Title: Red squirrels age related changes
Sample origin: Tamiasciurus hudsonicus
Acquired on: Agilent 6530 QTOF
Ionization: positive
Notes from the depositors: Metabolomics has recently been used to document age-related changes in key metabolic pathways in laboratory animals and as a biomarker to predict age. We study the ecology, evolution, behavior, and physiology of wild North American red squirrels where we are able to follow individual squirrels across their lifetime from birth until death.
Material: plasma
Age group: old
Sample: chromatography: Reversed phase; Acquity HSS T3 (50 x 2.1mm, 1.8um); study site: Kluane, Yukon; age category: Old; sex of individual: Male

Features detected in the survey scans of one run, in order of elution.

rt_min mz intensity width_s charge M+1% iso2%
0.09 158.963 3.4e3 11 - - -
0.33 158.964 3.3e3 11 - - -
0.49 99.980 2.8e3 4 - - -
0.50 143.031 3.4e3 4 - - -
0.50 255.942 3.4e3 4 - - -
0.50 213.962 3.0e3 4 - - -
0.51 114.988 1.6e4 4 - - -
0.51 128.019 1.5e4 4 - - -
0.51 66.019 1.3e4 4 - - -
0.51 142.034 1.1e4 4 - - -
0.51 241.998 8.7e3 2 - - -
0.51 167.013 6.6e3 3 - - -
0.51 156.014 5.5e3 3 - - -
0.51 214.985 3.8e3 2 - - -
0.51 129.020 3.5e3 4 - - -
0.51 115.989 3.0e3 3 - - -
0.51 130.015 3.0e3 3 - - -
0.51 243.997 3.0e3 3 - - -
0.51 197.989 2.9e3 3 - - -
0.51 117.998 2.8e3 3 - - -
0.51 101.008 2.7e3 3 - - -
0.51 116.986 2.6e3 4 - - -
0.52 68.983 1.3e4 4 1 12 17
0.52 268.949 1.2e4 3 - - -
0.52 239.967 1.1e4 3 - - -
0.52 198.941 1.0e4 3 - - -
0.52 183.964 8.5e3 3 - - -
0.52 382.928 8.2e3 3 - - -
0.52 184.962 8.0e3 3 - - -
0.52 267.014 7.8e3 3 - - -
0.52 266.017 7.7e3 3 - - -
0.52 270.946 6.5e3 3 - - -
0.52 384.928 6.5e3 3 - - -
0.52 160.994 5.6e3 4 - - -
0.52 200.971 5.2e3 3 - - -
0.52 269.950 5.1e3 3 - - -
0.52 383.930 4.6e3 3 - - -
0.52 312.924 2.7e3 3 - - -
0.52 130.086 8.8e3 4 - - -
0.52 116.071 8.8e3 3 - - -
0.52 115.086 4.5e3 3 - - -
0.53 250.950 1.2e4 2 - - -
0.53 386.926 7.1e3 2 1 31 35
0.53 146.165 6.2e3 5 - - -
0.53 472.906 3.6e3 3 - - -
0.53 156.077 2.8e3 2 - - -
0.53 136.970 2.7e3 2 - - -
0.54 64.016 1.6e4 3 - - -
0.54 288.922 7.0e3 3 - - -
0.54 155.078 5.7e3 3 - - -
0.54 152.947 2.9e3 2 - - -
0.55 544.896 1.3e4 2 1 24 -
0.55 680.869 1.1e4 2 - - -
0.55 169.094 5.6e3 4 - - -
0.55 313.036 3.5e3 3 - - -
0.55 492.885 3.0e3 2 - - -
0.55 613.886 3.0e3 2 - - -
0.55 477.909 2.9e3 2 - - -
0.55 478.906 2.7e3 2 - - -
0.56 327.052 5.6e3 3 - - -
0.56 174.938 4.3e3 3 - - -
0.56 106.951 4.3e3 2 - - -
0.57 177.061 6.2e3 4 - - -
0.57 191.077 1.1e4 3 - - -
0.57 342.870 7.0e3 2 - - -
0.57 148.936 5.5e3 2 - - -
0.58 208.892 1.5e4 3 - - -
0.58 264.854 6.9e3 3 - - -
0.58 96.923 5.7e3 3 - - -
0.58 508.714 3.7e3 3 - - -
0.59 256.822 8.0e3 3 - - -
0.59 254.824 7.4e3 3 - - -
0.59 138.908 7.0e3 3 - - -
0.59 450.756 4.9e3 3 - - -
0.59 382.769 4.5e3 3 - - -
0.59 324.810 4.5e3 3 - - -
0.59 258.819 4.4e3 3 - - -
0.59 440.727 4.1e3 3 - - -
0.59 322.813 3.8e3 3 - - -
0.59 510.710 2.8e3 3 - - -
0.59 498.686 2.7e3 3 - - -
0.61 266.850 5.9e3 3 - - -
0.61 232.897 3.3e3 2 - - -
0.63 143.032 6.6e3 3 - - -
0.64 279.169 1.5e4 2 - - -
0.64 168.041 1.1e4 2 - - -
0.64 214.036 8.2e3 2 - - -
0.64 235.143 7.1e3 2 - - -
0.64 175.036 4.8e3 3 - - -
0.64 492.823 4.4e3 3 - - -
0.64 430.676 3.0e3 2 - - -
0.65 146.060 1.4e4 4 - - -
0.65 316.090 1.4e4 2 - - -
0.65 231.123 4.9e3 2 - - -
0.65 245.052 2.9e3 5 - - -
0.66 320.207 1.5e4 3 - - -
0.66 129.044 1.1e4 4 - - -
0.66 397.112 6.4e3 3 - - -
0.67 90.036 1.3e4 4 - - -
0.67 223.070 6.5e3 5 - - -
